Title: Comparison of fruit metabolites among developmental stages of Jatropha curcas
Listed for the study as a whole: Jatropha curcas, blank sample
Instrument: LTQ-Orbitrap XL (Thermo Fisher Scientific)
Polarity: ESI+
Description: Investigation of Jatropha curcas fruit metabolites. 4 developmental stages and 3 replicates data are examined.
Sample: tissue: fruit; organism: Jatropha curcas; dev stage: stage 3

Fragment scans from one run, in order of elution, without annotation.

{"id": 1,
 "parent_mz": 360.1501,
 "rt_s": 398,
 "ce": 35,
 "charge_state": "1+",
 "mz": [162.9361,180.1259,198.1538,276.7511,289.0404,306.8844,324.0881,324.8307,341.6961,342.7456],
 "intensity": [46,68,62,46,95,80,195,1000,39,803]}

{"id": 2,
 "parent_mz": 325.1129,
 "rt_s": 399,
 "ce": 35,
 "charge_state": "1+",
 "mz": [97.0410,112.1486,127.0896,144.9496,162.8819,246.9035,253.0664,258.9271,271.0942,288.2253,288.8804,306.3325,307.0055,315.1718],
 "intensity": [65,54,289,536,872,72,85,171,478,289,1000,44,117,110]}

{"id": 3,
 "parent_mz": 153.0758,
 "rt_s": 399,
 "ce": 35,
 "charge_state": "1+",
 "mz": [69.0795,87.0384,95.1319,99.0601,107.1394,109.0322,111.0589,116.9993,125.0914,134.9044],
 "intensity": [105,71,38,107,49,36,59,941,112,1000]}

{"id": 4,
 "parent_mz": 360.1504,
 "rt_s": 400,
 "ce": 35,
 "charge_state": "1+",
 "mz": [163.1258,180.0877,198.2191,276.8668,288.9853,306.8748,324.1716,324.9304,341.7880,342.7939],
 "intensity": [43,77,57,50,115,85,285,1000,65,814]}

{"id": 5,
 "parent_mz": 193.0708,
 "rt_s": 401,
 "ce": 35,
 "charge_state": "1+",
 "mz": [95.0758,128.9667,139.0311,146.9600,156.9377,164.9671,175.0765],
 "intensity": [44,67,64,1000,759,41,97]}

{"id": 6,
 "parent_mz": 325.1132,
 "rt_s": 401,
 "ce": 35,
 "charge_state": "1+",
 "mz": [97.1033,109.0673,127.0350,145.0272,163.1054,222.1213,246.9483,252.9463,258.8046,270.9771,288.2330,288.9825,307.0942,316.1124],
 "intensity": [62,43,238,460,684,33,51,124,130,490,220,1000,176,99]}

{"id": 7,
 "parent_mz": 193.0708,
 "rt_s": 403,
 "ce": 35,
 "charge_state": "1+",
 "mz": [95.0728,129.1221,139.0872,146.9480,156.9379,175.0248],
 "intensity": [35,64,61,1000,788,96]}

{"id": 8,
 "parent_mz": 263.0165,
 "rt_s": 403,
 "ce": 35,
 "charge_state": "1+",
 "mz": [130.1572,147.0879,148.1174,171.0838,172.1307,181.0358,190.8489,199.1035,209.1021,216.8636,227.0990,228.0662,245.1330],
 "intensity": [79,144,31,179,34,30,38,284,31,1000,158,88,376]}

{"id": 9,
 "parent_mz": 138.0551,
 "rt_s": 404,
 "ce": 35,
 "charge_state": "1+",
 "mz": [67.0404,83.1128,91.9856,93.0545,95.9507,97.1183,101.0615,109.0877,111.1462,117.9069,119.0744,120.1338,121.0320,129.1651],
 "intensity": [39,103,325,47,58,71,518,61,290,34,1000,171,119,82]}

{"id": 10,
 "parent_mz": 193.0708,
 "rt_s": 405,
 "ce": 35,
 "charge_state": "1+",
 "mz": [129.0336,139.0414,146.9216,156.9172,164.8507,175.0350],
 "intensity": [84,76,1000,744,54,95]}

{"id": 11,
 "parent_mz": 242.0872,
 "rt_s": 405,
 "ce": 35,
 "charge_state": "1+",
 "mz": [188.9043,206.2163,206.9284,223.9777,224.9683],
 "intensity": [182,32,147,1000,379]}

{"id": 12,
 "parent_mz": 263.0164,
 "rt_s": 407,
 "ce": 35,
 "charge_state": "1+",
 "mz": [130.0694,148.1198,171.0937,172.1393,185.0222,199.0752,216.9407,218.1218,220.9497,226.9960,228.0414,229.0502,245.0064,246.0226],
 "intensity": [128,163,94,32,33,194,852,85,66,260,285,41,1000,82]}

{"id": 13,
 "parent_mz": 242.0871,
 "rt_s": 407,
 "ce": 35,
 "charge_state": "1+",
 "mz": [188.9303,206.7978,224.0166,224.8845],
 "intensity": [185,162,1000,310]}

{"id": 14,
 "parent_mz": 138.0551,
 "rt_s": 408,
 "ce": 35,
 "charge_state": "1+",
 "mz": [80.9757,82.9071,92.0842,94.0174,95.0991,96.9460,101.0081,109.0822,115.0676,119.0424,120.1478,121.0045,124.1556],
 "intensity": [185,57,394,1000,346,43,437,107,30,851,525,146,33]}

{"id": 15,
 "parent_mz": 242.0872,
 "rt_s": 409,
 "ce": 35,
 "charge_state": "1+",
 "mz": [188.9392,206.8706,223.9760,224.8721],
 "intensity": [190,194,1000,379]}

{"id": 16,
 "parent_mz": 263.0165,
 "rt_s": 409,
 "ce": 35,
 "mz": [130.1229,134.0660,172.1320,199.0907,217.0554,227.0834,228.0473,245.0400],
 "intensity": [139,30,30,79,711,239,255,1000]}

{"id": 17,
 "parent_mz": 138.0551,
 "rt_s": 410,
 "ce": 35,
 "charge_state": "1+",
 "mz": [80.9609,82.0352,83.0416,92.0672,97.0905,108.8932,111.0587,119.0633,119.9536,121.0941,128.8701],
 "intensity": [850,57,156,1000,111,66,269,907,467,208,176]}

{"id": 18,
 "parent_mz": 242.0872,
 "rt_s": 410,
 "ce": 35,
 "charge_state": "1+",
 "mz": [189.0179,207.0294,224.0994,224.8900],
 "intensity": [228,161,1000,396]}

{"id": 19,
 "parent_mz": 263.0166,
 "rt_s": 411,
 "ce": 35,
 "mz": [88.1084,102.0584,130.0651,148.0148,172.1364,185.0672,198.9985,217.0117,227.0023,228.0159,245.0437],
 "intensity": [34,38,153,147,33,37,95,649,250,278,1000]}

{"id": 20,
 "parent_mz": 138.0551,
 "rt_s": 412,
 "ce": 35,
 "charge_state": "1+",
 "mz": [56.9252,83.0714,92.0797,94.0706,96.0343,97.1032,100.9423,109.0816,110.1488,111.0969,119.1518,120.0700,121.0914,128.9989],
 "intensity": [225,139,890,1000,277,756,484,598,154,715,979,547,478,271]}

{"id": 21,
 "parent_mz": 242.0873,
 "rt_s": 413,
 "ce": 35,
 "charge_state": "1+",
 "mz": [189.0336,224.0058,224.8845],
 "intensity": [173,1000,310]}

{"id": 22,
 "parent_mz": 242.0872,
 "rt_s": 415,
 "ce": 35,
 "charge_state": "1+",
 "mz": [189.0119,206.7621,223.9830,224.9388],
 "intensity": [198,131,1000,345]}

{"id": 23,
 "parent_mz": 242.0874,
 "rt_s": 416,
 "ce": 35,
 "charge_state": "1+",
 "mz": [188.9651,206.8784,223.9907,224.8843],
 "intensity": [192,151,1000,302]}

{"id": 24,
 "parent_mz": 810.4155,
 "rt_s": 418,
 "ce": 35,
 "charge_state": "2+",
 "mz": [665.8298,679.8026,680.4732,722.3832,736.3290,737.0312,787.8074,788.5366,801.7766,802.5464,1065.3989,1164.4418,1165.4845,1221.5190],
 "intensity": [123,506,446,149,1000,781,154,158,591,203,148,395,185,146]}

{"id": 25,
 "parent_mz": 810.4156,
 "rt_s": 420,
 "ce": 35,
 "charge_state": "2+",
 "mz": [666.1359,680.0665,722.4097,723.0303,736.3338,737.0073,788.1002,801.9099,1065.3977,1066.4559,1164.4673,1165.4768,1221.5007,1222.5403],
 "intensity": [267,865,131,125,1000,711,241,645,156,84,358,196,180,75]}

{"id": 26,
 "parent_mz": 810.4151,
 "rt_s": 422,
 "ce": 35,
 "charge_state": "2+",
 "mz": [665.8238,666.5097,679.8494,680.4860,723.0872,736.3769,736.9955,787.8284,788.4727,801.9316,1065.4329,1164.5621,1165.4523,1221.5089],
 "intensity": [153,121,533,406,123,1000,723,127,158,653,144,329,149,149]}

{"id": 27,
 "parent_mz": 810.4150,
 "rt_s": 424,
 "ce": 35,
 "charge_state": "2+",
 "mz": [666.0029,679.9903,680.9272,722.5270,736.5696,737.4680,787.7968,788.4008,801.9429,1065.4326,1164.3707,1165.4817,1221.5126,1222.5148],
 "intensity": [154,555,64,128,1000,81,75,120,397,77,196,138,80,54]}

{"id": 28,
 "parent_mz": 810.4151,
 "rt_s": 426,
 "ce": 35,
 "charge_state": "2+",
 "mz": [666.0591,679.7727,680.5594,722.5751,736.5729,737.5952,787.7717,788.5308,802.0470,1065.4417,1164.4172,1165.5035,1166.4670,1221.4968],
 "intensity": [114,277,276,116,1000,170,76,85,135,61,165,109,45,73]}

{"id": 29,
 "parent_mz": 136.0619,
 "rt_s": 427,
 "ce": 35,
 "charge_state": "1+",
 "mz": [57.0433,81.0786,86.0638,90.0968,91.0403,93.0339,94.0765,104.9907,107.0568,112.0732,116.9817,118.9273,120.0743,127.1036],
 "intensity": [56,146,129,66,31,135,111,59,1000,339,653,133,96,57]}

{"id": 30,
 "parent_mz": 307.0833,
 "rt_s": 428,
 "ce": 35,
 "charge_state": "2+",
 "mz": [130.0455,242.7608,269.7072,275.7091,288.9994,298.5767,299.3975,355.0429,356.0386,357.1599,409.0661,484.0805,485.0821,538.1013],
 "intensity": [921,278,375,390,126,643,190,1000,119,94,119,500,93,121]}

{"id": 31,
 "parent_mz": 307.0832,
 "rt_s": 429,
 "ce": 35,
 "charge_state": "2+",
 "mz": [130.0245,242.8001,269.6906,275.5800,276.3630,289.0745,298.6737,355.0568,356.0264,357.1148,409.0532,484.0935,485.1337,538.0759],
 "intensity": [941,328,320,331,149,105,843,1000,129,92,132,533,95,119]}

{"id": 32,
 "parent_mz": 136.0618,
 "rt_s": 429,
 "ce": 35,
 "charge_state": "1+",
 "mz": [80.9865,89.0047,93.9325,95.0979,107.0114,109.0626,112.0808,115.1022,117.0239,118.1281,119.0496],
 "intensity": [100,378,34,196,1000,83,127,65,215,73,120]}

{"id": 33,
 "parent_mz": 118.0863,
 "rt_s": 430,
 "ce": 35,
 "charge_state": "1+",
 "mz": [72.0864],
 "intensity": [1000]}

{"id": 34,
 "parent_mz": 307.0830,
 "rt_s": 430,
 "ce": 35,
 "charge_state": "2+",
 "mz": [130.1488,242.7407,243.9307,269.7352,275.7259,288.9738,298.6762,355.0700,356.1255,357.0894,409.0423,484.0521,485.0274,538.1179],
 "intensity": [973,328,105,312,484,111,1000,969,144,102,132,590,115,154]}

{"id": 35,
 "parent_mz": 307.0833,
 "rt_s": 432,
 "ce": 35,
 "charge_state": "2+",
 "mz": [130.0352,242.7913,244.0417,269.5600,270.4110,275.5871,276.4261,289.0267,298.7112,355.0862,356.1331,409.0534,484.0998,538.1033],
 "intensity": [989,316,130,283,138,379,138,173,874,1000,159,120,580,163]}

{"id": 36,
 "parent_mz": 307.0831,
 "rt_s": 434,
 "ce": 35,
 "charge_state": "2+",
 "mz": [130.0124,242.7135,243.9487,269.7684,275.7272,279.9545,289.0721,298.5948,299.3394,355.1284,356.1436,409.0671,484.0723,538.0958],
 "intensity": [886,312,195,344,468,140,230,591,210,1000,119,114,486,127]}

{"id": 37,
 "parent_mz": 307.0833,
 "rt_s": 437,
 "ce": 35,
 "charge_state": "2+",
 "mz": [130.1180,242.7402,260.4788,269.6546,275.6192,288.4218,289.0434,298.5906,299.2135,355.0507,381.0609,409.0189,484.1083,538.1385],
 "intensity": [805,315,31,274,403,32,329,666,44,1000,74,117,549,129]}

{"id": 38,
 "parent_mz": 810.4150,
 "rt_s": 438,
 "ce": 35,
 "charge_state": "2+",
 "mz": [666.0898,680.0359,722.6534,736.5872,737.4759,788.1204,801.8093,802.5381,1065.4182,1066.4518,1164.4213,1165.4656,1221.5010,1222.4805],
 "intensity": [146,506,139,1000,75,156,317,94,104,47,213,129,90,60]}

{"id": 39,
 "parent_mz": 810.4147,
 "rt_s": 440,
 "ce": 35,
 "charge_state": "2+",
 "mz": [665.7761,666.5659,679.8138,680.4872,722.6266,736.5350,737.5330,787.8824,788.5772,793.5704,801.7248,1164.4998,1165.4232,1221.6473],
 "intensity": [86,82,288,305,172,1000,230,99,107,69,127,197,106,94]}

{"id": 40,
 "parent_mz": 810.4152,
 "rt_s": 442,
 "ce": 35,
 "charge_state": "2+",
 "mz": [666.0829,679.8646,680.5543,722.5882,736.3733,737.0645,738.0446,788.0208,793.3242,801.7418,1065.4094,1164.3925,1165.5061,1221.4874],
 "intensity": [189,493,366,172,1000,868,86,236,119,191,126,291,194,115]}

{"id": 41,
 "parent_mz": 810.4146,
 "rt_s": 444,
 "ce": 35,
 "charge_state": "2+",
 "mz": [666.0712,679.7805,680.5436,722.5882,736.5725,737.5626,787.8597,788.6389,801.6908,1065.4550,1164.4622,1165.4435,1221.5638,1222.5735],
 "intensity": [137,249,318,119,1000,150,89,91,134,73,209,120,73,51]}

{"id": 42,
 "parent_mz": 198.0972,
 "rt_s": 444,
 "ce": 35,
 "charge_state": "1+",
 "mz": [152.0669,163.0688,180.0011,180.9725],
 "intensity": [33,168,1000,41]}

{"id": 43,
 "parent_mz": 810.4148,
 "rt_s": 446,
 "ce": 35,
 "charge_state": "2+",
 "mz": [666.0798,679.7850,680.5904,722.6601,736.3575,737.1241,787.7872,788.4335,793.0103,801.7193,1065.4250,1164.4453,1165.4935,1221.4703],
 "intensity": [197,419,477,178,1000,880,125,103,82,185,114,251,184,113]}

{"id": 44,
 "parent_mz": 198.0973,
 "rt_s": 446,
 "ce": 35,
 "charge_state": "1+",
 "mz": [162.9907,180.0209],
 "intensity": [178,1000]}

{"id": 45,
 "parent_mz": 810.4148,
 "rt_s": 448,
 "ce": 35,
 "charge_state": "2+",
 "mz": [666.1383,679.8376,680.5993,722.6198,727.9511,736.5692,737.5626,788.0780,793.6398,801.9732,1065.4661,1164.4448,1165.5425,1221.5173],
 "intensity": [145,294,336,126,56,1000,194,162,73,109,61,184,111,77]}

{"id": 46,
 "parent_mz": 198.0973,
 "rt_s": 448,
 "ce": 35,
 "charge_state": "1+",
 "mz": [152.0737,163.0514,180.0114,180.8980],
 "intensity": [33,178,1000,43]}

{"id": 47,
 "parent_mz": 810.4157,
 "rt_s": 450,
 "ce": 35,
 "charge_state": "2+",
 "mz": [665.8005,666.4470,679.8057,680.5406,722.6089,736.5197,737.5046,788.0216,793.1492,801.7888,1065.3977,1164.4187,1165.5200,1221.5504],
 "intensity": [68,69,293,297,132,1000,173,152,66,126,73,194,129,89]}

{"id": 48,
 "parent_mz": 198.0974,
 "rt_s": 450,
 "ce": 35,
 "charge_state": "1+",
 "mz": [163.0818,180.0060,180.9623],
 "intensity": [185,1000,37]}

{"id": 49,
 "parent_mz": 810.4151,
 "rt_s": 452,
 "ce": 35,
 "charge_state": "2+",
 "mz": [665.8028,680.0353,680.9447,722.6791,736.5927,737.6039,788.0709,793.4966,801.7704,1065.4019,1066.4524,1164.5325,1165.4778,1221.5671],
 "intensity": [80,502,88,137,1000,166,160,55,138,75,60,158,110,91]}

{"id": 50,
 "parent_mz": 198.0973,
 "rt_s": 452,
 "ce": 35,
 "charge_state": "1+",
 "mz": [163.1560,179.9681,180.9019],
 "intensity": [143,1000,44]}

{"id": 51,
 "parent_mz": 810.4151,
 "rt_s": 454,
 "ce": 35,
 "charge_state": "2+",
 "mz": [665.8550,666.5560,679.8135,680.5831,722.6349,736.5372,737.5028,787.8494,788.6856,802.0497,1065.5210,1164.3987,1165.4535,1221.4917],
 "intensity": [85,66,267,333,118,1000,220,104,85,93,71,205,106,65]}

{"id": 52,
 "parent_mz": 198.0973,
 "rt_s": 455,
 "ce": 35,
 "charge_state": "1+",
 "mz": [152.0880,162.8686,179.9986,180.9904],
 "intensity": [31,237,1000,34]}

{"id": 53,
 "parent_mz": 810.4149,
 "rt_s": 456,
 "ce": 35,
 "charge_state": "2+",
 "mz": [665.8129,666.6247,680.0529,681.0040,722.6216,736.3455,737.1335,787.7764,788.5852,802.0707,1065.4025,1164.3977,1165.4819,1221.4702],
 "intensity": [135,127,817,176,246,1000,988,150,184,182,124,342,212,145]}

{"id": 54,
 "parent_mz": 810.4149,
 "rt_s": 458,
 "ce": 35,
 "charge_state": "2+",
 "mz": [665.8768,666.5472,680.0309,681.0325,722.6810,736.5868,737.5334,788.0394,793.5991,801.7549,1065.3191,1164.3878,1165.5115,1221.5060],
 "intensity": [96,67,498,92,112,1000,180,160,55,146,75,182,120,73]}

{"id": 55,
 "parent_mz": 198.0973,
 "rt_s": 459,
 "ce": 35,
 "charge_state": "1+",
 "mz": [151.9881,162.8683,180.0486],
 "intensity": [34,221,1000]}

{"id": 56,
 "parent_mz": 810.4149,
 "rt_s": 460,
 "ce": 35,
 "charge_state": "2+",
 "mz": [665.8674,666.5323,680.0349,681.0073,722.6653,736.2672,736.8812,737.5078,788.0623,801.7327,1065.3914,1164.4342,1165.4429,1221.4429],
 "intensity": [164,128,816,188,215,1000,666,285,260,213,157,292,219,127]}

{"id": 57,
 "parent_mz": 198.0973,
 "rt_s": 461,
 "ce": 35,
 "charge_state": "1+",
 "mz": [151.9969,163.0417,180.0332],
 "intensity": [32,170,1000]}

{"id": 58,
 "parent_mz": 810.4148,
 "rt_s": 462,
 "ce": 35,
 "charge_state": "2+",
 "mz": [666.0497,679.7972,680.5533,722.6739,736.5801,737.5242,788.0345,793.1851,801.7300,1065.3997,1164.5660,1165.4849,1221.5712,1222.6263],
 "intensity": [120,234,305,121,1000,218,156,56,125,88,200,97,78,55]}

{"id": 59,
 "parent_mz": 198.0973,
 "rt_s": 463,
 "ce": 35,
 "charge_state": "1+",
 "mz": [152.0479,163.0515,180.0070,180.9480],
 "intensity": [41,186,1000,45]}

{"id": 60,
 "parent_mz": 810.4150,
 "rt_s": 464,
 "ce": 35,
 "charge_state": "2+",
 "mz": [666.0834,680.0517,680.9146,722.6571,736.3766,737.0242,738.0049,788.0555,793.6646,801.8467,1065.3419,1164.4695,1165.4913,1221.4795],
 "intensity": [202,828,158,253,1000,893,89,267,86,331,145,311,192,119]}

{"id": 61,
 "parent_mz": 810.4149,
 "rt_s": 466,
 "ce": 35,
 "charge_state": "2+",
 "mz": [666.0746,679.7996,680.6702,722.4037,723.0720,736.3926,737.1079,788.0388,793.1536,801.8221,1065.4436,1164.4973,1165.5391,1221.4917],
 "intensity": [174,446,503,99,116,1000,860,228,87,183,124,272,182,135]}

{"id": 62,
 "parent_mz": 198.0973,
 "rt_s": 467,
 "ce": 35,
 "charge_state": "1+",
 "mz": [152.0834,162.9514,180.0279],
 "intensity": [40,184,1000]}

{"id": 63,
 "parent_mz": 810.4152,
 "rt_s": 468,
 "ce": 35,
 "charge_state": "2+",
 "mz": [666.0691,679.7366,680.4213,681.0834,722.3204,736.5344,737.5172,788.0420,793.1746,801.7213,1065.3907,1164.4825,1165.5453,1221.4578],
 "intensity": [114,303,232,90,81,1000,212,156,74,146,77,187,106,85]}

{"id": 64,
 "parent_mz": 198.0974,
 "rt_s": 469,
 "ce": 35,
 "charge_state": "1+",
 "mz": [152.0399,162.8658,180.0171],
 "intensity": [49,239,1000]}

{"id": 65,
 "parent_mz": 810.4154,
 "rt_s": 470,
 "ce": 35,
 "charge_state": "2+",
 "mz": [665.9056,666.5864,680.0881,681.1239,722.5985,736.6062,737.5906,788.0878,793.2760,801.9922,1065.4763,1164.4183,1165.5184,1221.4917],
 "intensity": [83,95,500,97,113,1000,145,135,52,104,70,192,115,75]}

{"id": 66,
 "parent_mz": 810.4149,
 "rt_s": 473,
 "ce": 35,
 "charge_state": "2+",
 "mz": [665.8751,680.0533,681.0727,722.3257,722.9266,736.2958,736.9162,737.5703,788.1313,802.0682,1065.4402,1164.4202,1165.5088,1221.4996],
 "intensity": [135,939,189,129,141,1000,825,295,284,174,163,318,193,155]}

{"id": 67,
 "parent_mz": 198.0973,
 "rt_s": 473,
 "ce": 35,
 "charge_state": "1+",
 "mz": [152.0215,162.9571,180.0476,180.8829],
 "intensity": [36,182,1000,53]}

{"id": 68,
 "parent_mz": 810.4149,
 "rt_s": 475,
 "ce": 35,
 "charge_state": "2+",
 "mz": [666.0239,680.1155,681.0743,722.6163,736.3502,737.0756,788.0655,801.7543,1065.3975,1066.4346,1164.4722,1165.5322,1221.5341,1222.5857],
 "intensity": [222,752,148,202,792,1000,248,189,115,86,313,171,127,77]}

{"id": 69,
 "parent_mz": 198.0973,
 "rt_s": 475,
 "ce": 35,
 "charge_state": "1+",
 "mz": [152.1505,163.1188,179.9977,181.0691],
 "intensity": [39,164,1000,31]}

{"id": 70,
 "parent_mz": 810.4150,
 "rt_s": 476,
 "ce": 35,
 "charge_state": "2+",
 "mz": [666.0630,680.0538,680.8989,722.5841,736.0056,736.7338,787.8201,788.5832,793.5647,801.7491,1065.4696,1164.4476,1165.5305,1221.4475],
 "intensity": [113,439,58,109,57,1000,81,73,58,107,76,158,105,76]}

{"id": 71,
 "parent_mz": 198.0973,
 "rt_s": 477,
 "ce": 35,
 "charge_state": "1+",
 "mz": [152.0002,162.9390,180.0346,181.0298],
 "intensity": [37,242,1000,33]}

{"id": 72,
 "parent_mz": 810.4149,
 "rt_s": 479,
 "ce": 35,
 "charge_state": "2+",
 "mz": [666.1067,679.8119,680.4691,722.6236,728.0764,736.5726,737.5297,788.0715,801.7371,994.4724,1065.4265,1164.4564,1165.4504,1221.4751],
 "intensity": [122,290,282,124,48,1000,195,129,140,51,71,174,119,71]}

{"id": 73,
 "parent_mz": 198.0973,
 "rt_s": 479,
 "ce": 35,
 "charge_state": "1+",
 "mz": [152.0242,162.8813,180.0317],
 "intensity": [34,219,1000]}

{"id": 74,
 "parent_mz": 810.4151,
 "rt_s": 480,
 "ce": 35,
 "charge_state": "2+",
 "mz": [665.7964,666.5147,679.8150,680.4775,722.5876,736.5657,737.6312,788.0304,801.7028,1065.3781,1066.4644,1164.4373,1165.5232,1221.4663],
 "intensity": [84,63,281,307,131,1000,170,169,102,84,59,214,130,70]}

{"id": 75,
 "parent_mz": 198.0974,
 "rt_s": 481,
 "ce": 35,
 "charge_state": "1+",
 "mz": [152.0542,162.9929,180.0167,181.0511],
 "intensity": [36,231,1000,36]}

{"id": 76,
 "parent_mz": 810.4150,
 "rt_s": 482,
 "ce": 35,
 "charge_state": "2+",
 "mz": [666.0735,680.0723,681.0296,722.6337,736.5762,737.5773,788.0437,793.0688,801.7252,1065.3849,1164.5205,1165.4727,1221.4727,1222.4907],
 "intensity": [118,466,100,121,1000,204,134,57,130,78,213,112,69,51]}

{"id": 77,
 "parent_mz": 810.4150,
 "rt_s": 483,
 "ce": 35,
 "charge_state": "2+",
 "mz": [666.1396,679.7903,680.4931,722.7781,736.0779,736.6920,737.4930,788.5661,801.7626,802.4893,1066.4349,1164.4619,1165.4540,1222.4746],
 "intensity": [162,232,523,151,93,1000,312,164,320,358,80,184,196,90]}

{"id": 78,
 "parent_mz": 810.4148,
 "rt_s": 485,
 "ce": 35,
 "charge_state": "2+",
 "mz": [666.6635,679.8439,680.5594,722.7543,736.6812,737.4766,788.4840,801.8010,802.5275,1065.3590,1066.3883,1164.4802,1165.4443,1222.5547],
 "intensity": [119,197,491,123,1000,293,184,214,382,63,74,143,214,97]}

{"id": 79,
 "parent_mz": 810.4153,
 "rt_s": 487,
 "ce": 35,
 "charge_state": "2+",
 "mz": [666.1163,680.0215,681.0466,722.9607,736.3478,737.0797,788.0034,793.2535,801.7425,1065.3864,1164.4219,1165.5009,1221.5015,1222.5189],
 "intensity": [163,716,153,135,842,1000,255,83,246,136,300,167,104,86]}

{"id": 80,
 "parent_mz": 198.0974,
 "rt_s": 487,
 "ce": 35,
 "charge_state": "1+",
 "mz": [162.8925,180.0321,180.8239],
 "intensity": [242,1000,47]}

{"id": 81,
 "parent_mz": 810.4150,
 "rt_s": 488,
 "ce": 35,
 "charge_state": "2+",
 "mz": [665.7520,666.5346,679.7840,680.5432,722.3490,723.1172,736.6129,737.5696,788.0787,793.5873,802.1043,1164.4612,1165.5565,1222.4352],
 "intensity": [74,95,253,298,79,80,1000,175,163,85,109,200,111,70]}

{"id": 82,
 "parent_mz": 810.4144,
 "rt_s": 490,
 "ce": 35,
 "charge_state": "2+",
 "mz": [666.5220,679.8718,680.5287,722.5635,736.3463,737.0421,788.0844,793.5602,801.5081,802.1273,1065.4835,1164.4009,1165.4884,1221.5231],
 "intensity": [164,483,447,159,1000,886,246,92,117,148,137,302,203,100]}

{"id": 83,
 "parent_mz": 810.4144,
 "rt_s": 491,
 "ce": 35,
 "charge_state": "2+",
 "mz": [666.5126,680.2131,681.0523,722.6889,736.7014,737.5075,788.2730,801.6516,802.2763,1065.3906,1066.3601,1164.4431,1165.5255,1222.5396],
 "intensity": [112,524,100,113,1000,207,145,91,450,62,75,131,171,89]}

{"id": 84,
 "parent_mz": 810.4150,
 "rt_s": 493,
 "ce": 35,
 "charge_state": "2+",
 "mz": [666.1054,680.0432,681.0239,722.3582,723.1192,736.1014,736.7327,788.0329,793.2554,801.8533,1065.4569,1164.4966,1165.4695,1221.4539],
 "intensity": [127,467,102,64,81,93,1000,131,77,159,71,190,88,60]}

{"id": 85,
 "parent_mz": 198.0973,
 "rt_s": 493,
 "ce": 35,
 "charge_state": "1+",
 "mz": [162.8582,179.9789,180.9573],
 "intensity": [242,1000,45]}

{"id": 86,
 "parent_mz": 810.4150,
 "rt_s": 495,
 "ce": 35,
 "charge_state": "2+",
 "mz": [666.2572,680.0612,681.0315,722.6613,736.6315,737.5927,788.1074,789.2308,801.8722,1065.4086,1164.4409,1165.4976,1221.4144,1222.4373],
 "intensity": [124,500,109,126,1000,166,139,44,152,76,180,129,62,49]}

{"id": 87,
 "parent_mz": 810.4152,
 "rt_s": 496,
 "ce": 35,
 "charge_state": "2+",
 "mz": [666.1045,680.0582,681.0710,722.4244,723.0754,736.6244,737.6292,788.0933,801.7693,1065.4717,1164.4410,1165.4237,1221.4614,1222.5599],
 "intensity": [164,487,119,78,77,1000,191,187,123,81,172,125,71,59]}

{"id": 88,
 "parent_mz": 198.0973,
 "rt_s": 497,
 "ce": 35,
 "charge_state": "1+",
 "mz": [163.1002,180.0313,181.0356],
 "intensity": [161,1000,33]}

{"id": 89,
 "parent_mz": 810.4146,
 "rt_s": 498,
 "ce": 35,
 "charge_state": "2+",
 "mz": [666.0814,680.0546,681.0370,722.6407,736.5349,737.5278,787.7780,788.5580,793.1403,801.7485,1065.4275,1164.5363,1165.5420,1221.4417],
 "intensity": [115,489,101,150,1000,225,91,101,61,116,83,185,136,78]}

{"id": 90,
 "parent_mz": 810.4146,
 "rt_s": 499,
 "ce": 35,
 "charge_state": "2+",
 "mz": [666.1288,679.8221,680.5438,722.7010,736.3848,737.0309,788.1650,793.7401,802.0020,1065.4768,1164.4047,1165.4661,1221.5065,1222.5112],
 "intensity": [208,387,550,196,627,1000,201,115,818,110,232,239,97,100]}

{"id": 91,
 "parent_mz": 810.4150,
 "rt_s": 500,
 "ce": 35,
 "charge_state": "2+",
 "mz": [666.4426,679.8637,680.6926,722.6057,736.6032,737.5366,788.0336,792.9737,801.7818,1065.4082,1164.5183,1165.4429,1221.4829,1222.5031],
 "intensity": [83,330,315,147,1000,217,159,58,148,78,184,123,80,63]}
